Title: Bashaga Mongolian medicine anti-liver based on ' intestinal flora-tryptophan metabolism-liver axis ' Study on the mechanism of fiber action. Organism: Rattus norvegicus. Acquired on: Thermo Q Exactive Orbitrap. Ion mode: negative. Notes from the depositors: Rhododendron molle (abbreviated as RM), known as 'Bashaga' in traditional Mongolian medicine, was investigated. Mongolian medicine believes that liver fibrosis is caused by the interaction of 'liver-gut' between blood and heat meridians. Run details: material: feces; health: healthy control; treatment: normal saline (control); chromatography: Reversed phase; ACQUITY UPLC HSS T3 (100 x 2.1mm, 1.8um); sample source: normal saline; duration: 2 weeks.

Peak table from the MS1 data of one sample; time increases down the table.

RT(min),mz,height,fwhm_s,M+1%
3.59,407.2083,1.1e5,22,-
3.59,407.2439,1.1e5,24,-
3.63,293.1066,4.7e5,13,-
3.63,525.3072,4.7e5,23,32
3.63,495.2962,4.5e5,21,35
3.63,405.2495,4.5e5,25,-
3.63,551.3229,4.4e5,23,-
3.63,297.1707,4.4e5,15,-
3.63,385.0933,4.1e5,11,-
3.63,470.2293,3.7e5,6,-
3.63,539.3225,3.7e5,21,-
3.63,409.1769,3.6e5,6,-
3.63,279.0909,3.4e5,9,-
3.63,535.3281,3.3e5,13,-
3.63,371.2441,3.3e5,13,-
3.63,295.1188,3.2e5,15,-
3.63,425.1855,3.1e5,11,-
3.63,365.2334,3.1e5,17,-
3.63,343.1766,3.1e5,11,-
3.63,389.1250,3.0e5,15,-
3.63,501.2167,2.9e5,28,-
3.63,333.1376,2.8e5,23,-
3.63,267.1238,2.8e5,21,-
3.63,452.2508,2.7e5,11,-
3.63,135.9699,2.7e5,34,-
3.63,537.3071,2.6e5,19,-
3.63,493.2815,2.6e5,21,-
3.63,483.2062,2.5e5,11,-
3.63,553.3385,2.3e5,21,-
3.63,327.1813,2.0e5,32,-
3.63,419.1850,1.9e5,17,-
3.63,435.2056,1.9e5,11,-
3.63,543.2631,1.8e5,19,-
3.63,454.2666,1.7e5,23,-
3.63,289.2023,1.6e5,11,-
3.63,321.1376,1.6e5,17,-
3.63,489.2861,1.6e5,11,-
3.63,377.1971,1.6e5,11,-
3.63,375.2390,1.6e5,13,-
3.63,557.2785,1.5e5,13,-
3.63,263.1289,1.5e5,26,-
3.63,321.1715,1.4e5,9,-
3.63,397.2596,1.3e5,19,-
3.63,478.2916,1.3e5,22,-
3.63,357.1004,1.2e5,24,-
3.63,521.2759,1.2e5,17,-
3.63,565.3381,1.2e5,21,-
3.63,619.3156,1.2e5,23,-
3.63,615.2837,1.2e5,13,-
3.63,573.2724,1.1e5,23,-
3.63,337.2024,1.1e5,19,-
3.63,384.2115,1.1e5,32,-
3.63,505.2811,1.1e5,26,-
3.63,539.3586,1.1e5,22,-
3.63,555.3534,1.1e5,19,-
3.63,553.2467,9.6e4,24,-
3.66,385.2234,4.7e5,21,-
3.66,375.2754,4.6e5,26,-
3.66,411.2390,4.5e5,15,-
3.66,509.3120,4.3e5,26,34
3.66,267.1602,4.1e5,22,-
3.66,419.2439,3.9e5,24,-
3.66,299.1865,3.8e5,19,-
3.66,409.2232,3.8e5,17,-
3.66,409.2595,3.5e5,13,-
3.66,279.1238,3.4e5,13,-
3.66,408.2241,3.2e5,17,-
3.66,420.2144,3.2e5,8,-
3.66,512.2687,3.2e5,6,-
3.66,373.1869,2.7e5,23,-
3.66,507.2968,2.6e5,26,-
3.66,523.3275,2.6e5,26,-
3.66,439.2698,2.5e5,26,-
3.66,259.1816,2.5e5,11,-
3.66,477.2858,2.5e5,39,-
3.66,575.2881,2.4e5,11,-
3.66,450.2353,2.4e5,21,-
3.66,353.1971,2.2e5,40,-
3.66,413.2546,2.2e5,13,-
3.66,499.3278,2.1e5,15,-
3.66,521.3118,2.1e5,24,-
3.66,500.2977,1.9e5,13,-
3.66,438.2710,1.9e5,26,-
3.66,399.2024,1.9e5,30,-
3.66,329.1972,1.8e5,34,-
3.66,413.1637,1.8e5,21,-
3.66,567.3531,1.7e5,21,-
3.66,481.2805,1.6e5,9,-
3.66,419.2650,1.6e5,19,-
3.66,273.0981,1.5e5,15,-
3.66,569.3329,1.5e5,30,-
3.66,544.3130,1.5e5,22,-
3.66,465.2489,1.5e5,24,-
3.66,253.1445,1.5e5,28,-
3.66,433.2443,1.5e5,30,-
3.66,369.1921,1.4e5,32,-
3.66,483.2602,1.4e5,28,-
3.66,603.3204,1.4e5,24,-
3.66,395.2441,1.4e5,26,-
3.66,331.2127,1.3e5,11,-
3.66,553.3022,1.3e5,21,-
3.66,313.2023,1.3e5,13,-
3.66,397.2229,1.3e5,25,-
3.66,423.2029,1.3e5,19,-
3.66,555.2637,1.2e5,19,-
3.66,601.3047,1.2e5,19,-
3.66,599.2889,1.2e5,19,-
3.66,300.0969,1.2e5,11,-
3.66,467.2106,1.1e5,26,-
3.66,353.1606,1.1e5,19,-
3.66,423.2396,9.4e4,8,-
3.66,352.2213,9.0e4,19,-
3.70,515.3128,4.5e5,6,-
3.70,134.8640,4.3e5,22,-
3.70,395.2080,3.2e5,11,-
3.70,431.2292,2.9e5,9,-
3.70,325.2021,2.5e5,28,-
3.70,345.1355,1.8e5,15,-
3.70,464.3120,1.5e5,15,-
3.70,197.1176,1.4e5,11,-
3.70,325.1657,1.1e5,28,-
3.70,353.1097,9.7e4,13,-
3.70,365.1629,8.1e4,17,-
3.73,583.1820,1.6e5,13,-
3.77,355.1223,2.6e5,15,-
3.77,341.1034,2.5e5,11,-
3.77,522.3152,6.1e4,11,-
3.81,375.2650,4.3e5,11,-
3.81,301.2020,4.3e5,22,24
3.81,349.0849,4.2e5,9,-
3.81,344.1503,3.6e5,11,-
3.81,537.3434,2.4e5,22,43
3.81,430.2269,2.4e5,17,-
3.81,145.0859,2.3e5,9,-
3.81,443.3126,1.7e5,6,-
3.81,429.2505,1.5e5,36,-
3.81,605.2983,1.3e5,26,-
3.81,228.0746,7.9e4,11,-
3.84,379.2490,4.3e5,11,-
3.84,551.3232,4.1e5,9,-
3.84,353.2334,4.0e5,9,28
3.84,255.1601,3.6e5,9,-
3.84,351.1118,3.6e5,6,-
3.84,223.0949,3.4e5,9,-
3.84,363.2388,3.2e5,9,-
3.84,505.3178,3.2e5,9,36
3.84,413.2569,3.1e5,9,-
3.84,295.1551,3.0e5,13,-
3.84,144.0444,2.7e5,11,-
3.84,309.1345,2.5e5,11,-
3.84,411.2057,2.3e5,13,-
3.84,549.3070,2.2e5,24,-
3.84,525.3433,1.7e5,32,-
3.84,393.2647,1.7e5,17,-
3.84,199.1334,1.6e5,7,-
3.84,484.2549,1.5e5,9,-
3.84,436.2553,1.3e5,35,-
3.84,376.2786,1.2e5,17,-
3.84,487.2710,1.2e5,11,-
3.84,404.2524,1.1e5,22,-
3.84,445.2014,1.0e5,9,-
3.84,316.1351,1.0e5,15,64
3.84,583.2946,9.1e4,11,-
3.84,847.3545,8.5e4,15,-
3.84,545.2795,8.3e4,7,-
3.84,417.2284,7.8e4,13,-
3.84,480.2454,6.6e4,17,-
3.84,410.2396,6.3e4,9,-
3.88,257.0820,3.1e5,6,-
3.88,463.3066,3.0e5,13,-
3.88,269.1760,2.8e5,15,-
3.88,607.3141,2.7e5,9,-
3.88,401.2545,2.2e5,13,-
3.88,303.1814,1.6e5,15,-
3.88,486.1883,1.5e5,6,-
3.88,877.3658,1.3e5,17,44
3.88,551.2682,1.3e5,9,-
3.88,309.1709,8.0e4,26,-
3.88,419.3128,7.4e4,11,-
3.91,249.1129,1.2e5,9,-
3.91,270.1712,1.0e5,9,-
3.91,301.6274,6.1e4,33,-
3.95,363.2180,3.9e5,19,24
3.95,193.0863,3.0e5,9,-
3.95,475.3066,2.2e5,17,-
3.95,347.1508,2.1e5,22,-
3.95,191.8544,1.8e5,11,-
3.95,399.1846,1.5e5,6,-
3.95,185.8649,1.1e5,24,-
3.95,303.1716,8.6e4,11,-
3.95,399.1480,6.9e4,9,-
3.99,486.2708,3.7e5,7,-
3.99,365.2333,3.4e5,15,25
3.99,459.2523,2.9e5,7,-
3.99,449.2544,2.5e5,22,25
3.99,213.1127,2.3e5,11,-
3.99,491.2636,2.3e5,15,-
3.99,611.3447,1.7e5,15,55
3.99,149.9936,1.5e5,11,-
3.99,299.0924,1.2e5,9,-
3.99,480.2137,1.2e5,13,-
3.99,465.2859,1.1e5,26,-
3.99,401.2333,9.6e4,26,-
3.99,421.2265,7.4e4,15,-
3.99,345.1710,7.3e4,11,-
3.99,565.2470,6.2e4,17,-
3.99,417.2496,5.4e4,28,-
3.99,451.2346,4.0e4,15,-
3.99,517.2802,4.0e4,20,-
4.02,523.1996,1.1e5,9,-
4.06,535.3278,2.6e5,22,35
4.06,514.2841,1.5e5,9,-
4.06,259.1816,3.1e4,15,-
4.09,293.1395,3.1e5,9,-
4.09,496.2736,2.8e5,13,34
4.09,273.0768,2.6e5,9,-
4.09,491.3020,2.0e5,33,-
4.09,433.2594,1.9e5,24,-
4.09,435.2749,1.7e5,15,-
4.09,464.2185,1.1e5,9,-
4.09,449.2905,1.1e5,15,-
4.09,467.2315,8.1e4,13,-
4.09,377.2334,7.8e4,46,-
4.09,138.0185,7.5e4,6,-
4.09,316.1165,7.0e4,22,-
4.09,414.2326,6.6e4,9,-
4.09,585.3096,5.1e4,31,-
4.09,372.2377,4.5e4,9,-
4.09,307.1920,3.9e4,13,-
4.13,124.8900,4.5e5,9,-
4.13,513.3435,4.0e5,11,33
4.13,553.3385,4.0e5,9,30
4.13,503.3380,3.8e5,9,36
4.13,475.2685,3.5e5,9,22
4.13,425.3024,3.5e5,9,-
4.13,403.2489,3.5e5,26,-
4.13,279.1601,3.0e5,9,-
4.13,361.2863,2.7e5,9,-
4.13,553.2844,2.6e5,24,30
4.13,429.3332,2.6e5,7,-
4.13,567.2993,2.5e5,11,30
4.13,393.2284,2.5e5,26,-
4.13,555.2992,2.5e5,9,-
4.13,507.2051,2.4e5,7,-
4.13,501.2852,2.2e5,11,-
4.13,225.1129,2.1e5,9,-
4.13,553.3202,2.0e5,7,-
4.13,443.2567,2.0e5,9,-
4.13,461.2910,1.9e5,37,32
4.13,493.3173,1.8e5,56,-
4.13,395.2440,1.7e5,11,-
4.13,337.1658,1.7e5,9,-
4.13,517.3174,1.5e5,11,-
4.13,159.8777,1.5e5,22,-
4.13,815.5671,1.3e5,13,-
4.13,311.1865,1.2e5,24,-
4.13,506.3110,1.1e5,9,-
4.13,181.1226,8.7e4,9,-
4.13,161.8748,8.6e4,33,-
4.13,371.1531,8.5e4,7,-
4.13,120.8976,8.5e4,11,-
4.13,148.0505,8.4e4,17,-
4.13,349.1683,8.1e4,13,-
4.13,524.3305,7.1e4,11,-
4.13,122.0347,6.5e4,17,-
4.13,122.0235,6.0e4,44,-
4.13,490.2891,5.5e4,26,-
4.13,587.3258,5.4e4,13,-
4.13,530.3325,5.1e4,15,-
4.13,259.1550,5.1e4,11,-
4.13,181.0710,4.9e4,20,-
4.13,551.1942,4.5e4,20,-
4.13,130.0399,4.4e4,17,-
4.17,352.8536,6.5e4,17,-
4.17,178.9150,5.6e4,9,-
4.17,349.8668,4.8e4,20,-
4.17,123.9008,3.7e4,26,-
4.20,347.1863,1.6e5,13,-
4.20,355.2491,1.4e5,15,-
4.20,413.1242,1.2e5,11,-
4.20,497.3486,1.1e5,37,-
4.20,277.1081,8.7e4,9,-
4.20,353.8484,3.1e4,9,-
4.24,293.1066,3.2e5,15,13
4.24,345.1551,5.0e4,9,-
4.24,465.3049,4.5e4,29,-
4.24,430.1973,4.0e4,13,-
4.24,503.2321,3.7e4,13,-
4.28,357.0616,2.7e5,9,-
4.28,177.0548,1.5e5,9,-
4.28,581.2786,1.1e5,15,-
4.28,445.1140,6.1e4,9,-
4.28,361.1664,4.2e4,26,-
4.31,265.1444,4.1e5,9,15
4.31,553.2110,1.7e5,11,-
4.31,448.0515,3.9e4,9,-
4.31,283.1916,3.8e4,13,-
4.35,363.2178,2.4e5,9,-
4.35,319.0948,1.8e5,9,-
4.35,435.2873,1.2e5,9,-
4.35,633.2361,1.2e5,11,-
4.35,331.2126,1.1e5,9,-
4.35,343.1187,1.1e5,9,-
4.35,447.2753,6.7e4,28,-
4.35,357.2282,6.4e4,28,-
4.35,163.0390,3.9e4,15,-
4.35,525.2514,2.8e4,22,-
4.39,373.1688,3.3e5,13,23
4.39,351.2176,3.1e5,13,-
4.39,461.9484,2.9e5,11,25
4.39,555.2951,2.7e5,9,-
4.39,485.2908,2.6e5,18,-
4.39,457.2961,2.2e5,9,-
4.39,477.3222,2.1e5,15,37
4.39,279.6143,2.0e5,18,19
4.39,533.3116,1.9e5,11,-
4.39,403.2696,1.8e5,11,-
4.39,519.3330,1.7e5,35,-
4.39,365.1967,1.7e5,13,-
4.39,329.1053,1.5e5,11,-
4.39,145.8610,1.3e5,13,-
4.39,525.3429,1.2e5,9,-
4.39,507.3323,1.2e5,22,-
4.39,550.3018,1.1e5,15,-
4.39,146.9603,1.0e5,42,-
4.39,447.3109,9.9e4,7,-
4.39,473.2540,9.8e4,15,-
4.39,539.2684,9.5e4,11,-
4.39,505.3536,9.1e4,13,-
4.39,403.1790,9.1e4,13,-
4.39,139.8717,9.1e4,9,-
4.39,572.2836,9.0e4,9,-
4.39,405.1947,8.9e4,13,-
4.39,479.3378,8.6e4,9,-
4.39,361.2026,8.3e4,26,-
4.39,541.2828,7.6e4,28,-
4.39,537.2528,7.1e4,13,-
4.39,523.3634,7.1e4,26,-
4.39,551.3037,6.8e4,18,-
4.39,372.2472,6.6e4,15,-
4.39,417.2646,6.5e4,20,-
4.39,553.3746,5.7e4,33,-
4.39,529.2834,5.6e4,20,-
4.39,518.3202,5.0e4,26,-
4.39,522.3517,4.9e4,13,-
4.42,193.8148,4.0e5,15,-
4.42,126.9038,2.7e5,22,-
4.42,224.8030,1.7e5,22,-
4.42,459.2754,1.5e5,11,-
4.42,419.2801,1.5e5,13,-
4.42,500.2983,1.4e5,7,29
4.42,226.8008,1.4e5,15,-
4.42,257.1757,7.7e4,7,-
4.42,509.3483,7.3e4,59,-
4.42,525.2872,6.4e4,9,-
4.42,360.7146,6.1e4,46,-
4.42,279.7967,6.0e4,20,-
4.42,239.1285,5.4e4,26,-
4.42,444.2427,4.7e4,9,-
4.42,207.0655,4.1e4,9,-
4.42,427.2335,3.4e4,13,-
4.46,211.1334,4.1e5,7,-
4.46,503.3380,3.7e5,11,49
4.46,671.2751,3.6e5,7,-
4.46,321.1707,3.3e5,9,20
4.46,253.1444,3.3e5,18,-
4.46,453.2349,3.2e5,7,-
4.46,346.0594,3.1e5,9,-
4.46,167.1431,3.1e5,9,-
4.46,369.0913,2.9e5,7,-
4.46,354.0094,2.7e5,7,-
4.46,359.2803,2.6e5,15,28
4.46,164.8351,2.4e5,35,-
4.46,356.0064,1.9e5,7,-
4.46,389.9861,1.6e5,7,-
4.46,391.9833,1.6e5,7,-
4.46,178.8331,1.6e5,11,-
4.46,675.3061,1.4e5,11,-
4.46,226.8236,1.4e5,59,-
4.46,176.8360,1.4e5,15,-
4.46,547.2940,1.2e5,13,-
4.46,535.2731,1.2e5,11,-
4.46,379.2489,1.1e5,15,-
4.46,399.2370,1.1e5,15,-
4.46,459.3117,1.0e5,11,-
4.46,449.3272,9.8e4,20,-
4.46,481.2795,8.0e4,9,-
4.46,464.3103,7.9e4,15,-
4.46,685.2547,7.9e4,11,-
4.46,289.7437,7.6e4,28,-
4.46,505.2801,7.4e4,13,-
4.46,203.7984,7.1e4,15,-
4.46,316.7389,7.1e4,20,-
4.46,511.2735,6.8e4,9,-
4.46,491.3377,6.1e4,20,-
4.46,335.2226,5.3e4,11,-
4.46,180.8302,5.2e4,7,-
4.46,255.1236,5.0e4,11,-
4.46,559.3491,4.9e4,11,-
4.46,439.1798,4.9e4,20,-
